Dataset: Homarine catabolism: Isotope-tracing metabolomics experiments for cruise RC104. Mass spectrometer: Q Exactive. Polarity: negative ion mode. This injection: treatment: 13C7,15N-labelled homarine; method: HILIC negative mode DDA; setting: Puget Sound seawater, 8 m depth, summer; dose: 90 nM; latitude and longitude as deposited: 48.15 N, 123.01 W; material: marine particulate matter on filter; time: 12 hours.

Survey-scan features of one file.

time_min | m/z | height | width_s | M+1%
1.26 | 117.054 | 1.3e4 | 22 | -
1.28 | 160.953 | 1.3e4 | 33 | -
1.30 | 311.168 | 5.5e4 | 21 | -
1.32 | 211.278 | 5.7e4 | 5 | -
1.32 | 265.148 | 2.5e4 | 13 | -
1.32 | 212.123 | 1.8e4 | 87 | -
1.32 | 268.983 | 1.6e4 | 11 | -
1.34 | 212.019 | 3.2e4 | 10 | -
1.34 | 429.072 | 2.7e4 | 25 | -
1.34 | 312.972 | 1.8e4 | 13 | -
1.34 | 216.076 | 1.5e4 | 16 | -
1.34 | 212.031 | 1.4e4 | 16 | -
1.37 | 351.044 | 9.2e4 | 14 | -
1.37 | 315.063 | 5.1e4 | 20 | -
1.37 | 379.076 | 2.9e4 | 10 | -
1.37 | 318.979 | 2.8e4 | 17 | -
1.37 | 156.942 | 1.3e4 | 64 | -
1.39 | 365.060 | 6.3e4 | 20 | -
1.39 | 445.211 | 3.2e4 | 16 | -
1.39 | 297.153 | 3.1e4 | 25 | -
1.39 | 317.212 | 2.2e4 | 24 | -
1.39 | 331.058 | 2.1e4 | 15 | -
1.39 | 124.000 | 1.7e4 | 66 | -
1.41 | 141.000 | 7.5e4 | 41 | -
1.41 | 362.969 | 3.7e4 | 15 | -
1.41 | 121.028 | 2.3e4 | 14 | -
1.41 | 138.909 | 1.8e4 | 12 | -
1.41 | 212.026 | 1.6e4 | 11 | -
1.44 | 237.035 | 9.0e4 | 15 | -
1.44 | 247.170 | 7.4e4 | 13 | 18
1.44 | 387.169 | 5.9e4 | 12 | 24
1.44 | 287.032 | 4.0e4 | 16 | -
1.44 | 277.144 | 3.6e4 | 8 | -
1.46 | 291.196 | 5.8e4 | 17 | 23
1.46 | 294.179 | 1.8e4 | 45 | -
1.46 | 61.009 | 1.2e4 | 19 | -
1.48 | 289.181 | 7.9e4 | 17 | 28
1.48 | 329.127 | 5.7e4 | 12 | -
1.48 | 401.087 | 4.3e4 | 16 | -
1.48 | 267.196 | 3.4e4 | 22 | -
1.48 | 265.181 | 2.6e4 | 21 | -
1.48 | 334.210 | 2.2e4 | 18 | -
1.48 | 309.170 | 2.1e4 | 15 | -
1.50 | 269.212 | 3.6e4 | 17 | -
1.50 | 331.191 | 3.2e4 | 25 | -
1.50 | 61.115 | 2.5e4 | 11 | -
1.50 | 198.078 | 1.7e4 | 9 | -
1.50 | 150.030 | 1.6e4 | 11 | -
1.50 | 162.077 | 1.5e4 | 12 | -
1.50 | 94.029 | 1.4e4 | 21 | -
1.50 | 222.157 | 1.3e4 | 22 | -
1.50 | 138.030 | 1.2e4 | 7 | -
1.52 | 121.051 | 8.3e4 | 6 | -
1.52 | 118.040 | 8.2e4 | 6 | -
1.52 | 150.066 | 7.1e4 | 8 | -
1.52 | 171.067 | 6.7e4 | 5 | -
1.52 | 131.035 | 6.7e4 | 8 | -
1.52 | 157.051 | 6.5e4 | 6 | -
1.52 | 110.035 | 6.0e4 | 8 | -
1.52 | 147.066 | 5.9e4 | 6 | -
1.52 | 163.061 | 5.9e4 | 8 | -
1.52 | 159.066 | 5.5e4 | 9 | -
1.52 | 305.175 | 4.6e4 | 20 | 29
1.52 | 146.071 | 3.9e4 | 9 | -
1.52 | 144.056 | 3.7e4 | 5 | -
1.52 | 162.981 | 3.7e4 | 6 | -
1.52 | 173.082 | 3.6e4 | 9 | -
1.52 | 185.154 | 3.3e4 | 18 | -
1.52 | 116.024 | 2.7e4 | 8 | -
1.52 | 261.149 | 2.2e4 | 17 | -
1.52 | 89.013 | 2.2e4 | 11 | -
1.52 | 200.093 | 2.1e4 | 6 | -
1.52 | 133.039 | 2.0e4 | 6 | -
1.52 | 197.154 | 1.9e4 | 23 | -
1.52 | 187.062 | 1.8e4 | 17 | -
1.52 | 247.133 | 1.7e4 | 17 | -
1.52 | 119.010 | 1.4e4 | 6 | -
1.52 | 211.062 | 1.2e4 | 15 | -
1.52 | 92.032 | 1.2e4 | 9 | -
1.52 | 329.139 | 1.2e4 | 15 | -
1.55 | 307.191 | 5.6e4 | 17 | -
1.55 | 61.036 | 3.9e4 | 26 | -
1.55 | 179.070 | 2.2e4 | 20 | -
1.55 | 251.051 | 1.8e4 | 20 | -
1.55 | 203.013 | 1.8e4 | 13 | -
1.55 | 213.149 | 1.5e4 | 23 | -
1.55 | 193.123 | 1.4e4 | 12 | -
1.55 | 139.016 | 1.4e4 | 12 | -
1.55 | 135.055 | 1.2e4 | 6 | -
1.57 | 212.874 | 5.3e4 | 8 | -
1.57 | 225.112 | 3.2e4 | 11 | -
1.57 | 253.144 | 2.0e4 | 28 | -
1.57 | 207.066 | 1.6e4 | 15 | -
1.57 | 331.155 | 1.4e4 | 23 | -
1.59 | 61.115 | 9.1e4 | 15 | -
1.59 | 211.279 | 5.1e4 | 7 | -
1.59 | 283.191 | 3.1e4 | 12 | -
1.59 | 363.181 | 2.6e4 | 12 | -
1.59 | 212.236 | 1.9e4 | 33 | -
1.59 | 235.133 | 1.9e4 | 19 | -
